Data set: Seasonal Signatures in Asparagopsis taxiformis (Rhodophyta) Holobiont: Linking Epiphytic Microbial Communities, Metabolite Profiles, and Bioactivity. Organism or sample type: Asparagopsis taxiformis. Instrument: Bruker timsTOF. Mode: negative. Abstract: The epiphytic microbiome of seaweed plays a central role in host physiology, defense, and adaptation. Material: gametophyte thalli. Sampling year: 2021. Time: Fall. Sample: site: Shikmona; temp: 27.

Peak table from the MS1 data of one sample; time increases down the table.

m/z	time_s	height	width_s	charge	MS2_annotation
238.9207	30	6.1e3	7	-
192.8941	30	6.0e3	12	-
154.9986	30	5.8e3	11	-
302.8071	30	5.8e3	7	-
158.9491	30	5.7e3	7	-
224.9050	30	5.6e3	7	-
254.9157	30	5.5e3	8	-
131.0713	30	5.4e3	7	-
131.0350	30	5.0e3	9	-
236.9395	30	4.8e3	7	-
312.9218	30	4.8e3	11	-
144.0305	30	4.7e3	9	-
120.9699	30	4.6e3	11	-
388.7521	30	4.5e3	7	-
124.9901	30	4.2e3	7	-
172.8431	31	3.7e6	7	1
380.7141	31	2.9e6	10	-
170.8450	31	1.8e6	7	1
218.8312	31	1.6e6	7	1
216.8330	31	8.8e5	7	1
266.8175	31	7.0e5	7	-
214.8350	31	4.5e5	7	-
262.8212	31	3.0e5	7	-
264.8191	31	3.0e5	7	-
310.8075	31	1.8e5	7	-
219.0512	31	8.4e4	7	1
128.8933	31	6.9e4	7	-
298.9411	31	5.6e4	11	1
262.8385	31	5.2e4	7	-
126.8946	31	4.8e4	7	-
324.7542	31	4.2e4	7	-
326.7522	31	4.0e4	7	-
332.7265	31	3.8e4	9	-
334.7254	31	3.6e4	9	-
260.8408	31	2.8e4	7	-
228.8328	31	2.7e4	8	-
214.0119	31	2.5e4	7	-
116.9285	31	2.2e4	8	-
217.0357	31	2.2e4	8	-
185.0092	31	2.1e4	8	-
298.9595	31	1.9e4	7	-
188.9055	31	1.7e4	14	-
296.9618	31	1.7e4	7	-
244.8279	31	1.6e4	5	-
130.8906	31	1.6e4	7	-
113.0244	31	1.5e4	12	-
328.7500	31	1.5e4	5	-
322.7563	31	1.4e4	5	-
582.6457	31	1.4e4	7	-
121.0295	31	1.4e4	7	-
129.0556	31	1.4e4	7	-
230.8310	31	1.3e4	6	-
101.0609	31	1.3e4	8	-
171.0664	31	1.3e4	7	-
248.9228	31	1.3e4	7	-
157.0141	31	1.3e4	12	-
123.0088	31	1.3e4	7	-
246.9248	31	1.3e4	7	-
199.0250	31	1.3e4	8	-
402.8498	31	1.2e4	6	-
344.9478	31	1.2e4	7	-
138.0560	31	1.2e4	7	-
305.1248	31	1.1e4	5	-
142.9173	31	1.1e4	10	-
280.9305	31	1.0e4	7	-
182.9935	31	1.0e4	7	-
187.0247	31	1.0e4	9	-
282.9285	31	9.2e3	7	-
259.1193	31	8.7e3	5	-
328.8496	31	8.6e3	5	-
311.9378	31	8.5e3	7	-
349.1405	31	8.3e3	5	-
127.0403	31	8.3e3	9	-
392.7311	31	8.2e3	7	-
242.8302	31	7.9e3	7	-
224.8780	31	7.9e3	7	-
149.0089	31	7.7e3	7	-
346.7791	31	7.4e3	7	-
111.0088	31	7.3e3	9	-
222.8806	31	7.2e3	7	-
229.1085	31	6.9e3	5	-
534.6599	31	6.7e3	5	-
404.8480	31	6.7e3	6	-
201.0406	31	6.7e3	7	-
233.0305	31	6.6e3	7	-
284.9262	31	6.6e3	7	-
125.0244	31	6.5e3	10	-
400.8515	31	6.5e3	6	-
241.1084	31	6.3e3	5	-
166.9983	31	6.2e3	9	-
344.7799	31	6.1e3	6	-
169.0142	31	6.0e3	9	-
122.0249	31	6.0e3	7	-
100.9881	31	5.8e3	9	-
153.0194	31	5.5e3	9	-
326.8525	31	5.4e3	7	-
344.8438	31	5.3e3	5	-
199.0611	31	5.1e3	6	-
366.7274	31	5.1e3	5	-
182.0462	31	4.6e3	5	-
183.0300	31	4.4e3	7	-
145.0506	31	4.3e3	12	-
386.8547	31	4.2e3	5	-
312.8231	33	9.4e3	15	-
120.9095	35	6.1e3	13	-
254.8177	36	8.4e3	13	-
200.8380	36	6.0e3	15	-
166.8977	36	6.0e3	12	-
409.9484	37	7.5e3	8	-
226.8306	41	4.3e4	34	-
372.8232	43	9.7e3	23	-
337.7400	44	8.1e3	17	-
227.8306	44	5.5e3	33	-
214.8938	49	7.5e3	16	-
310.9424	49	6.0e3	25	-
212.8961	50	5.9e3	16	-
438.6495	54	1.8e4	15	1
256.8456	54	1.3e4	30	-
258.8436	56	2.2e4	38	-
217.0033	77	1.3e4	101	-
111.0452	81	8.1e3	12	-
194.9060	172	5.8e3	170	-
412.8515	226	1.7e4	33	-
414.8494	227	3.0e4	33	1
228.9320	237	4.7e3	112	-
372.8229	242	1.0e4	28	-
206.9500	245	4.2e3	112	-
276.8094	247	4.4e3	23	-
188.9394	257	7.2e3	141	-
408.7578	277	7.3e3	11	-
246.9252	277	6.3e3	12	-
248.9231	277	6.2e3	12	-
406.7598	278	8.3e3	11	-
380.7141	278	4.7e3	112	-
454.7459	287	8.6e3	8	-
452.7482	287	5.0e3	8	-
242.1763	288	4.6e3	8	-
456.7436	288	4.3e3	9	-
156.0666	297	8.5e3	8	-
430.8282	300	3.4e4	8	1
181.1346	303	1.7e5	9	1
513.0164	303	6.0e3	8	-
458.6731	304	8.5e3	8	-
460.6710	304	6.0e3	7	-
456.6750	304	5.8e3	8	-
192.8966	304	4.8e3	7	-
327.1813	306	4.2e3	10	-
345.1454	307	5.5e3	12	-
460.6341	308	3.1e4	8	1
458.6364	308	2.0e4	8	-
363.1560	308	9.0e3	10	1
464.6298	308	5.8e3	8	-
456.6383	308	5.1e3	8	-
504.6612	310	1.4e4	7	-
506.6589	310	1.3e4	8	-
238.8845	310	9.5e3	7	-
508.6574	310	4.3e3	8	-
502.6638	310	4.3e3	7	-
335.0513	312	1.4e4	7	1
379.0409	312	1.3e4	7	1
448.7697	312	1.2e4	8	-
450.7676	313	1.2e4	9	-
570.6897	313	5.3e3	18	-
392.8436	313	5.3e3	8	-
446.7712	313	4.3e3	8	-
413.2539	314	4.2e3	24	1
346.7383	316	6.0e3	9	-
393.1121	316	5.9e3	10	1
348.7359	316	5.2e3	9	-
516.6786	317	5.1e3	11	-
502.5779	318	7.4e3	7	-
504.5758	318	6.9e3	7	-
307.1552	318	6.1e3	8	-
506.5736	318	4.5e3	8	-
388.7488	318	4.4e3	7	-
333.1455	319	6.2e3	14	-
160.8430	319	5.2e3	56	-
315.1351	319	5.0e3	13	-
403.1142	320	4.2e3	8	-
239.0777	322	2.5e4	31	1
341.1969	322	9.0e3	7	1
372.6726	322	4.7e3	38	-
538.5452	324	4.3e4	8	1
542.5412	324	2.0e4	8	-
536.5474	324	1.9e4	8	-
544.5390	324	4.5e3	7	-
418.1996	326	4.7e4	8	1
678.8919	326	6.0e3	19	1
157.1236	327	1.1e4	8	-
293.1761	329	1.5e5	7	1	C17H25O4-
236.1057	329	4.8e4	7	1
221.1549	329	3.0e4	7	1
603.0459	329	1.1e4	15	1
311.1862	329	5.1e3	10	-
343.2492	330	1.2e4	13	1
642.5079	331	2.1e4	7	-
640.5102	331	1.6e4	7	-
621.0216	331	1.6e4	15	1
644.5061	331	1.4e4	8	-
638.5121	331	6.8e3	8	-
646.5042	331	5.4e3	8	-
329.2331	331	4.8e3	30	-
309.1711	333	1.1e4	12	1
408.7127	333	6.0e3	6	-
406.7152	333	5.4e3	8	-
512.6839	333	5.2e3	6	-
277.1810	334	1.9e4	7	1
492.5938	334	7.8e3	8	-
494.5918	334	6.6e3	8	-
347.1251	335	5.9e3	10	-
452.6625	336	3.7e4	7	1
450.6646	336	2.6e4	7	-
500.6837	336	2.4e4	7	1
498.6858	336	1.5e4	8	-
216.8331	336	9.4e3	18	-
456.6589	336	6.9e3	7	-
448.6664	336	6.5e3	7	-
534.9849	338	8.1e3	13	1
218.8310	338	4.9e3	21	-
214.8349	338	4.9e3	13	-
395.2436	340	5.3e3	14	1
424.8700	340	4.9e3	7	-
498.6508	341	7.1e3	7	-
195.1390	342	1.0e4	6	-
500.6483	342	6.7e3	7	-
239.1288	343	8.5e3	7	-
608.9941	343	8.4e3	12	1
606.9956	344	7.2e3	12	1
451.3174	344	6.7e3	8	-
546.6720	344	6.2e3	22	-
530.5728	345	2.1e4	7	-
532.5709	345	1.9e4	8	-
528.5746	345	1.0e4	7	-
534.5686	345	8.4e3	8	-
548.6699	345	6.0e3	21	-
540.5797	348	9.8e4	7	1
538.5818	348	6.9e4	7	1
528.6785	348	4.1e4	7	1
526.6805	348	2.8e4	8	1
536.5835	348	1.6e4	7	-
544.5759	348	1.6e4	7	-
532.6750	348	7.2e3	7	-
524.6831	348	6.6e3	9	3
417.1301	348	6.4e3	7	-
468.6572	350	4.2e4	8	1
466.6593	350	3.1e4	8	1
431.0472	350	2.8e4	7	1
464.6612	350	8.7e3	7	-
472.6531	350	6.6e3	7	-
509.1402	350	6.4e3	16	-
311.1863	351	5.6e3	11	-
402.7647	352	4.6e3	8	-
484.6886	352	4.5e3	8	-
537.0004	354	5.5e3	13	-
578.5940	357	1.8e4	7	-
580.5919	357	1.7e4	7	1
397.2592	357	1.3e4	10	1
576.5959	357	8.1e3	7	-
385.1039	359	7.9e3	7	-
610.6015	360	8.7e3	13	1
608.6042	360	4.8e3	13	1
552.6784	360	4.4e3	8	-
195.1389	361	2.9e4	8	1
239.1289	361	9.2e3	7	-
623.0368	361	5.0e3	15	1
635.0369	361	4.2e3	13	-
171.1390	362	7.4e3	8	-
626.5800	363	5.2e3	12	-
218.9312	365	3.8e4	23	1
329.1510	365	6.4e3	7	-
247.1707	365	5.3e3	7	-
227.1289	365	4.5e3	6	-
357.2645	367	6.2e3	14	1
277.1808	368	3.8e5	7	1
646.4844	368	4.9e3	6	-
648.4832	368	4.7e3	6	-
211.1702	368	4.5e3	5	-
732.9382	370	3.1e4	14	1
367.2486	370	5.2e3	12	1
555.0268	372	4.7e3	8	-
301.2384	373	1.1e4	10	1
206.1551	373	5.5e3	6	-
479.1300	375	4.4e3	13	-
326.9063	377	2.0e4	10	1
399.1200	377	2.0e4	7	1
235.1216	377	1.8e4	6	1
221.1548	377	1.3e4	7	-
324.9082	377	1.1e4	8	-
660.8810	377	6.6e3	8	-
292.1920	377	4.9e3	6	-
269.2124	378	9.3e3	10	-
116.9285	379	3.4e4	319	-
293.1760	379	9.0e3	8	1
415.1147	379	6.5e3	12	-
624.4974	379	4.7e3	9	-
223.0284	381	8.9e3	7	-
117.9287	382	4.5e3	225	-
351.2178	384	3.8e4	7	1
223.1342	388	2.5e4	7	1
276.7994	388	9.8e3	127	-
589.0317	389	1.1e4	18	1
271.2280	392	6.5e3	15	1
429.1300	392	5.1e3	6	-
734.9538	394	6.1e3	15	1
473.0730	396	9.2e3	12	1
471.0752	396	4.8e3	12	-
746.9540	398	7.0e3	18	-
445.1864	399	2.2e4	7	1
328.9220	399	1.6e4	16	1
326.9238	399	8.1e3	16	-
480.9704	399	5.0e3	6	-
544.9667	400	1.2e4	7	-
824.3938	401	1.0e4	7	-
822.3951	401	1.0e4	7	-
820.3975	401	6.1e3	8	-
826.3916	401	6.0e3	7	-
265.1479	402	1.2e4	6	-
486.1673	404	5.0e3	6	-
269.2124	407	4.0e4	8	1
512.6840	407	2.3e4	7	-
514.6819	407	1.6e4	7	-
510.6859	407	1.5e4	8	-
291.2002	407	7.4e3	9	-
418.7422	407	5.4e3	7	-
435.2500	407	5.3e3	8	-
508.6878	407	5.2e3	5	-
416.7438	407	5.0e3	8	-
211.1341	409	5.7e4	7	1	C12H19O3-
167.1441	409	1.5e4	7	-
750.9048	409	9.9e3	23	1
154.0636	409	9.7e3	7	-
560.6700	409	7.1e3	7	-
558.6718	409	6.9e3	7	-
191.1077	409	6.0e3	7	-
726.5276	409	5.9e3	7	-
858.8350	410	1.5e4	18	1
395.2441	410	6.6e3	8	-
323.2230	410	6.0e3	7	-
372.7540	414	2.9e4	7	-
562.5993	414	2.7e4	7	1
374.7518	414	2.6e4	7	1
400.7487	414	2.3e4	7	-
402.7472	414	2.3e4	7	1
320.8230	414	2.1e4	7	-
433.2595	414	2.0e4	7	1
680.4999	414	1.4e4	7	-
560.6014	414	1.4e4	7	-
566.5953	414	1.2e4	7	-
682.4978	414	1.2e4	7	-
370.7557	414	1.0e4	7	-
678.5019	414	1.0e4	7	-
724.4497	414	1.0e4	7	-
318.8252	414	9.5e3	9	-
772.4353	414	9.5e3	7	-
726.4470	414	9.3e3	7	-
322.8211	414	9.2e3	9	-
644.5231	414	8.3e3	7	-
398.7509	414	8.2e3	7	-
770.4371	414	8.1e3	7	-
642.5256	414	7.5e3	7	-
646.5215	414	7.3e3	7	-
774.4337	414	6.6e3	9	-
482.6732	414	6.5e3	7	-
322.8388	414	6.4e3	7	-
728.4450	414	5.8e3	7	-
684.4955	414	5.4e3	7	-
626.5130	414	5.2e3	7	-
594.9633	414	4.7e3	9	-
676.5038	414	4.6e3	7	-
480.6749	414	4.4e3	9	-
722.4519	416	5.9e3	7	-
484.6712	416	4.4e3	7	-
311.1686	417	1.2e4	11	-
531.0724	417	5.9e3	7	-
529.0756	417	5.0e3	6	-
742.5230	418	8.1e3	6	-
744.5216	418	6.7e3	6	-
591.0471	418	6.7e3	18	-
740.5247	418	6.0e3	8	-
344.8281	420	2.8e4	20	1
309.1741	420	5.0e3	6	-
329.2698	421	1.2e4	11	1
199.1703	422	3.1e4	7	1
419.1064	422	8.0e3	7	-
470.7244	423	1.5e4	22	-
297.2437	425	1.2e4	15	-
423.6597	426	4.5e4	7	1
565.0338	426	3.1e4	6	1
421.6616	426	3.0e4	7	1
563.0369	426	1.9e4	6	1
379.2490	426	9.4e3	7	1
569.0287	426	8.7e3	6	-
419.6637	426	7.2e3	7	-
358.7384	426	7.0e3	11	-
360.7363	426	6.8e3	14	-
427.6557	426	6.0e3	8	-
353.2003	427	4.2e3	7	-
325.1845	432	1.5e4	10	1
491.3226	432	4.5e3	12	-
343.1914	435	1.1e4	7	1
